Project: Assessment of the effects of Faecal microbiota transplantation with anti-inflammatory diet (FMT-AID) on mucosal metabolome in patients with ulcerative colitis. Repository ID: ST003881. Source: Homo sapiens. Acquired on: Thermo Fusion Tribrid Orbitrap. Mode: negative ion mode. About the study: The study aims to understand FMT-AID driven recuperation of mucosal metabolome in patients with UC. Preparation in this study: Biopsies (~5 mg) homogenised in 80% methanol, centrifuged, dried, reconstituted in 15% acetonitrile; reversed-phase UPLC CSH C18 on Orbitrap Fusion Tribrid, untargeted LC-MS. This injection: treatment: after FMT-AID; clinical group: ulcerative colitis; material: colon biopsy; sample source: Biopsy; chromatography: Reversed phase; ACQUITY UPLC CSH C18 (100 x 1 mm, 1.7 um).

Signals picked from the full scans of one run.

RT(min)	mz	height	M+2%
10.79	317.2124	6.9e4	-
10.79	600.2037	3.9e4	-
10.79	526.3147	2.9e4	-
10.79	412.2860	1.1e4	-
10.79	452.2869	9.1e3	-
10.82	457.1574	6.2e4	-
10.82	355.1583	5.7e4	-
10.82	305.2488	5.3e4	-
10.82	327.1915	5.2e4	-
10.82	173.5395	4.0e4	-
10.82	545.2762	3.5e4	-
10.82	328.1835	2.8e4	-
10.82	445.3325	8.2e3	-
10.85	255.2331	9.6e4	-
10.85	299.2230	4.6e4	-
10.85	612.3311	4.4e4	-
10.85	442.1666	4.0e4	-
10.85	421.2269	3.1e4	-
10.85	447.3329	3.1e4	-
10.85	501.2203	2.3e4	-
10.85	249.1532	2.1e4	-
10.85	65.3700	1.6e4	-
10.85	403.1638	1.4e4	-
10.85	600.5044	1.2e4	-
10.85	133.0141	1.1e4	-
10.85	412.9668	9.6e3	-
10.88	529.2809	1.0e5	-
10.88	333.2205	5.6e4	-
10.88	173.5380	4.3e4	-
10.88	299.0311	3.7e4	-
10.88	632.3188	2.8e4	-
10.88	90.9942	2.8e4	-
10.88	319.1915	2.7e4	-
10.88	337.1844	2.1e4	-
10.88	301.2386	2.0e4	-
10.88	325.1736	2.0e4	-
10.88	656.3189	1.8e4	-
10.88	496.3414	1.6e4	-
10.88	335.2175	1.5e4	-
10.88	437.3038	9.9e3	-
10.91	528.2734	8.6e4	-
10.91	367.2466	2.3e4	-
10.91	180.0302	9.0e3	-
10.94	594.2817	3.6e4	-
10.94	314.1679	2.5e4	-
10.94	727.4183	2.5e4	-
10.94	504.2735	2.2e4	-
10.94	351.1866	1.2e4	-
10.97	393.2779	5.4e4	26
10.97	403.3066	4.5e4	-
10.97	477.3434	3.2e4	-
10.97	377.2465	2.0e4	-
10.97	575.4822	8.3e3	-
11.00	309.1706	1.4e4	-
11.00	72.9929	1.2e4	-
11.00	157.0117	1.0e4	-
11.00	562.3880	8.7e3	-
11.00	291.1597	8.1e3	-
11.03	522.2839	1.0e5	-
11.03	614.3466	5.9e4	-
11.03	477.2466	2.9e4	-
11.03	433.2725	1.7e4	-
11.03	537.4162	1.7e4	-
11.03	771.5190	1.6e4	-
11.03	539.4322	1.4e4	-
11.03	557.2887	1.2e4	-
11.06	257.2124	5.3e4	-
11.06	762.5088	1.8e4	-
11.06	608.5263	1.7e4	-
11.06	283.2645	1.3e4	-
11.06	790.5973	1.3e4	-
11.06	749.5335	1.1e4	-
11.06	232.5611	8.7e3	-
11.06	880.6084	8.2e3	-
11.09	490.3304	4.1e4	-
11.09	325.2384	2.3e4	-
11.09	325.2750	1.6e4	-
11.09	467.3744	1.4e4	-
11.09	349.2749	1.4e4	-
11.09	250.1453	9.2e3	-
11.09	810.5296	8.6e3	-
11.12	530.3021	5.1e4	-
11.12	568.4949	4.0e4	-
11.12	398.3278	2.5e4	-
11.12	402.2497	1.5e4	-
11.12	465.2981	1.0e4	-
11.12	140.0352	9.4e3	-
11.15	520.2660	3.4e4	-
11.15	640.3471	1.8e4	-
11.18	513.3222	6.0e4	-
11.18	368.2808	4.0e4	-
11.18	336.2547	2.1e4	-
11.18	405.2777	1.3e4	-
11.18	169.0869	1.0e4	-
11.18	405.2412	8.4e3	-
11.21	746.5137	6.8e4	-
11.21	460.2835	6.4e4	-
11.21	403.2620	5.0e4	-
11.21	701.4277	4.0e4	-
11.21	407.2569	3.3e4	-
11.21	468.1823	3.0e4	-
11.21	743.5434	2.9e4	-
11.21	360.2546	2.1e4	-
11.21	421.2963	1.8e4	-
11.21	429.1796	1.7e4	-
11.21	424.2554	1.1e4	-
11.21	701.5131	1.1e4	-
11.21	249.1134	1.1e4	-
11.21	445.2725	9.2e3	-
11.24	681.2966	8.6e4	-
11.24	766.5400	6.3e4	-
11.24	381.1740	4.1e4	-
11.24	701.5326	2.6e4	-
11.24	367.2314	2.3e4	-
11.24	596.2955	1.6e4	-
11.24	397.2268	1.3e4	-
11.24	555.2731	1.2e4	-
11.24	182.0458	1.2e4	-
11.24	786.5300	1.1e4	-
11.24	325.1482	1.0e4	-
11.27	319.2280	6.1e4	-
11.27	449.2675	5.6e4	-
11.27	342.2651	4.6e4	-
11.27	173.5386	4.3e4	-
11.27	634.3344	2.9e4	-
11.27	299.2018	1.5e4	-
11.27	376.2342	1.4e4	-
11.27	162.9823	1.3e4	-
11.27	103.0035	1.2e4	-
11.30	77.2697	5.7e4	-
11.30	451.2831	5.1e4	-
11.30	741.4340	4.7e4	-
11.30	744.5561	4.5e4	-
11.30	726.5451	3.7e4	-
11.30	747.5175	3.5e4	-
11.30	758.4238	2.8e4	-
11.30	325.1737	2.0e4	-
11.30	303.2003	1.9e4	-
11.30	543.2670	1.8e4	-
11.30	457.2267	1.7e4	-
11.30	777.5652	1.4e4	-
11.30	300.1524	1.1e4	-
11.33	738.5086	8.2e4	-
11.33	700.5292	6.6e4	-
11.33	546.2817	6.4e4	-
11.33	742.5400	6.3e4	-
11.33	423.2519	4.2e4	-
11.33	506.2891	2.8e4	-
11.33	506.3255	1.5e4	-
11.33	342.1993	1.4e4	-
11.33	375.1850	1.2e4	-
11.33	159.9792	7.8e3	-
11.36	361.2153	5.7e4	-
11.36	457.1576	3.7e4	-
11.36	474.2862	3.2e4	-
11.36	767.5434	3.1e4	-
11.36	341.2069	2.7e4	-
11.36	435.2882	2.7e4	-
11.36	337.2059	1.6e4	-
11.36	389.2100	1.5e4	-
11.36	774.5462	1.1e4	-
11.36	467.3142	1.0e4	-
11.38	714.5085	3.6e4	-
11.38	776.5621	3.0e4	-
11.38	134.8945	2.9e4	-
11.38	616.3624	2.8e4	-
11.38	716.5251	2.3e4	-
11.38	789.5491	2.1e4	-
11.38	249.1531	2.0e4	-
11.38	130.9276	1.9e4	-
11.38	800.5453	1.8e4	-
11.38	421.2723	1.6e4	-
11.38	792.5551	1.5e4	-
11.38	294.1834	1.2e4	-
11.38	339.1736	1.2e4	-
11.38	199.0976	9.7e3	-
11.38	812.5457	8.2e3	-
11.41	331.2644	9.3e4	-
11.41	524.3359	5.4e4	-
11.41	344.2808	4.0e4	-
11.41	353.2158	3.1e4	-
11.41	312.2546	2.4e4	-
11.41	574.4979	2.3e4	-
11.41	356.2809	2.1e4	-
11.41	533.2889	1.0e4	-
11.44	554.3466	5.1e4	-
11.44	138.0195	1.1e4	-
11.44	309.1016	9.1e3	-
11.47	504.2712	3.5e4	-
11.47	486.2861	3.1e4	-
11.47	401.1428	2.1e4	-
11.47	377.2827	2.1e4	-
11.47	486.2988	1.8e4	-
11.47	554.4793	1.7e4	-
11.47	369.2050	1.6e4	-
11.47	414.1354	1.6e4	-
11.47	526.3057	1.6e4	-
11.47	327.2906	1.4e4	-
11.47	356.1300	1.2e4	-
11.47	291.1642	1.2e4	-
11.47	427.2164	1.2e4	-
11.47	249.1134	8.9e3	-
11.47	276.1607	8.5e3	-
11.50	293.1795	7.0e4	-
11.50	375.2307	6.2e4	-
11.50	401.2464	5.9e4	-
11.50	788.5455	4.2e4	-
11.50	392.2290	2.9e4	-
11.50	420.2603	2.9e4	-
11.50	381.2471	2.3e4	-
11.50	409.2724	2.2e4	-
11.50	468.3098	2.1e4	-
11.50	431.1756	1.8e4	-
11.50	395.2629	1.6e4	-
11.50	227.2017	1.5e4	-
11.50	449.1483	1.5e4	-
11.50	285.1264	1.4e4	-
11.50	164.0716	9.4e3	-
11.50	299.2230	9.2e3	-
11.50	810.5295	8.7e3	-
11.53	400.3434	2.7e4	-
11.53	484.2765	2.4e4	-
11.53	347.2594	1.7e4	-
11.53	311.1074	1.4e4	-
11.53	452.2867	1.2e4	-
11.53	285.2437	1.1e4	-
11.53	321.2203	1.1e4	-
11.53	102.9377	9.2e3	-
11.56	526.3516	7.2e4	-
11.56	277.2174	3.6e4	-
11.56	90.9936	3.2e4	-
11.56	326.2702	2.8e4	-
11.56	325.1190	1.3e4	-
11.56	312.9729	1.3e4	-
11.56	833.6123	1.2e4	-
11.56	824.5459	1.0e4	-
11.59	670.4739	2.0e4	-
11.59	325.1751	1.7e4	-
11.59	439.2257	1.6e4	-
11.59	447.2518	1.5e4	-
11.59	671.4759	1.4e4	-
11.59	325.2496	1.2e4	-
11.59	227.1289	7.6e3	-
11.62	572.4819	7.5e4	-
11.62	353.2007	2.5e4	-
11.62	499.2045	2.0e4	-
11.62	323.2594	2.0e4	-
11.62	598.3084	1.6e4	-
11.62	810.5661	9.2e3	-
11.62	558.4658	8.3e3	-
11.65	525.3030	9.6e4	-
11.65	483.2730	9.3e4	-
11.65	297.2436	8.1e4	-
11.65	568.3623	7.7e4	-
11.65	828.5773	6.6e4	-
11.65	370.2965	5.6e4	-
11.65	415.2257	4.9e4	-
11.65	568.4950	4.8e4	-
11.65	418.2447	3.9e4	-
11.65	392.2081	3.6e4	-
11.65	496.2682	3.6e4	-
11.65	595.2892	3.0e4	-
11.65	853.5803	3.0e4	-
11.65	832.6087	2.6e4	-
11.65	574.4785	2.6e4	-
11.65	605.4427	1.9e4	-
11.65	530.3255	1.8e4	-
11.65	311.1800	1.7e4	-
11.65	856.6087	1.6e4	-
11.65	698.5137	1.6e4	-
11.65	600.5042	1.5e4	-
11.65	338.2701	1.5e4	-
11.65	626.5369	1.4e4	-
11.65	481.2567	1.4e4	-
11.65	232.9319	1.4e4	-
11.65	885.5508	1.3e4	-
11.65	601.5168	1.3e4	-
11.65	379.2688	1.3e4	-
11.65	575.5010	1.2e4	-
11.65	559.3048	1.1e4	-
11.65	381.2319	9.6e3	-
11.65	539.3417	8.3e3	-
11.68	231.9318	1.0e5	-
11.68	146.9232	9.0e4	-
11.68	509.2883	6.8e4	-
11.68	467.2780	4.8e4	-
11.68	437.2676	4.1e4	-
11.68	515.3050	2.7e4	-
11.68	530.2868	2.0e4	-
11.68	187.9418	1.8e4	-
11.68	455.2482	1.3e4	-
11.68	508.3409	1.1e4	-
11.68	872.5647	9.5e3	-
11.71	311.1582	1.9e4	-
11.71	321.2111	1.1e4	-
11.74	573.4851	2.7e4	-
11.74	325.1754	1.5e4	-
11.74	719.2741	1.2e4	-
11.74	168.0302	1.0e4	-
11.77	668.4569	6.3e4	-
11.77	353.3062	5.7e4	-
11.77	852.5771	5.3e4	-
11.77	750.5291	3.5e4	-
11.77	829.5807	3.3e4	-
11.77	409.2362	2.5e4	-
11.77	621.3064	2.3e4	-
11.77	443.2478	2.0e4	-
11.77	401.1482	2.0e4	-
11.77	369.1743	1.9e4	-
11.77	642.3627	1.8e4	-
11.77	382.1455	1.7e4	-
11.77	666.4412	1.7e4	-
11.77	355.1951	1.4e4	-
11.77	440.1510	1.2e4	-
11.77	548.2985	1.1e4	-
11.80	571.2891	6.1e4	-
11.80	552.3674	5.7e4	-
11.80	341.1794	5.2e4	-
11.80	309.1749	4.7e4	-
11.80	599.5008	3.7e4	-
11.80	328.1622	2.7e4	-
11.80	196.9219	1.2e4	-
11.80	353.1795	1.1e4	-
11.80	295.1375	8.8e3	-
11.83	379.1562	7.9e4	-
11.83	453.2319	7.3e4	-
11.83	597.3051	5.7e4	-
11.83	148.9187	4.6e4	-
11.83	102.9333	3.7e4	-
11.83	570.4661	2.2e4	-
11.83	434.8721	1.6e4	-
11.83	174.9603	1.4e4	-
11.83	288.9367	1.4e4	-
11.83	608.2524	1.3e4	-
11.83	506.3255	1.2e4	-
11.83	68.9955	1.1e4	-
11.83	412.9667	9.2e3	-
11.86	194.9243	8.2e4	-
11.86	148.9389	2.3e4	-
11.86	455.1424	2.2e4	-
11.86	441.1267	2.2e4	-
11.86	450.2993	2.2e4	-
11.86	324.8825	2.1e4	-
11.86	155.0016	2.0e4	-
11.86	550.3152	1.8e4	-
11.86	535.3107	1.7e4	-
11.86	392.8699	1.4e4	-
11.86	253.9188	1.3e4	-
11.86	174.9300	1.2e4	-
11.86	447.1439	1.2e4	-
11.86	375.2753	1.1e4	-
11.86	461.1592	1.1e4	-
11.86	353.1426	8.4e3	-
11.89	393.1719	6.7e4	-
11.89	407.1875	2.9e4	-
11.89	537.3262	2.9e4	-
11.89	160.9768	2.5e4	-
11.89	464.3149	1.9e4	-
11.89	100.9354	1.7e4	-
11.89	104.9288	1.7e4	-
11.89	510.2531	1.5e4	-
11.89	174.9607	1.4e4	-
11.89	325.1482	1.4e4	-
11.89	397.2055	1.1e4	-
11.89	174.9819	1.1e4	-
11.92	372.9015	1.0e5	-
11.92	259.0283	7.1e4	-
11.92	322.8869	5.5e4	-
11.92	207.0122	4.2e4	-
11.92	91.0132	3.2e4	-
11.92	365.1405	2.9e4	-
11.92	130.9289	2.8e4	-
11.92	333.1355	2.0e4	-
11.92	159.9468	1.9e4	-
11.92	115.9064	1.8e4	-
11.92	502.8596	1.5e4	-
11.92	208.9216	1.5e4	-
11.92	380.1596	1.3e4	-
11.92	117.9362	1.1e4	-
11.92	606.2748	1.1e4	-
11.92	308.9073	1.1e4	-
11.95	102.9318	7.5e4	-
11.95	244.9716	7.4e4	-
11.95	117.9189	7.0e4	-
11.95	91.0017	2.8e4	-
11.95	302.6336	2.4e4	-
11.95	218.9724	2.3e4	-
11.95	100.9447	2.0e4	-
11.95	130.9607	1.8e4	-
11.95	156.9964	1.3e4	-
11.95	278.8750	1.2e4	-
11.95	243.8900	1.1e4	-
11.95	100.9360	7.5e3	-
11.98	134.8751	1.0e5	-
11.98	198.9227	9.8e4	-
11.98	154.9327	7.5e4	-
11.98	266.9103	5.7e4	-
11.98	188.8938	5.7e4	-
11.98	190.8908	4.5e4	-
11.98	138.8708	4.5e4	-
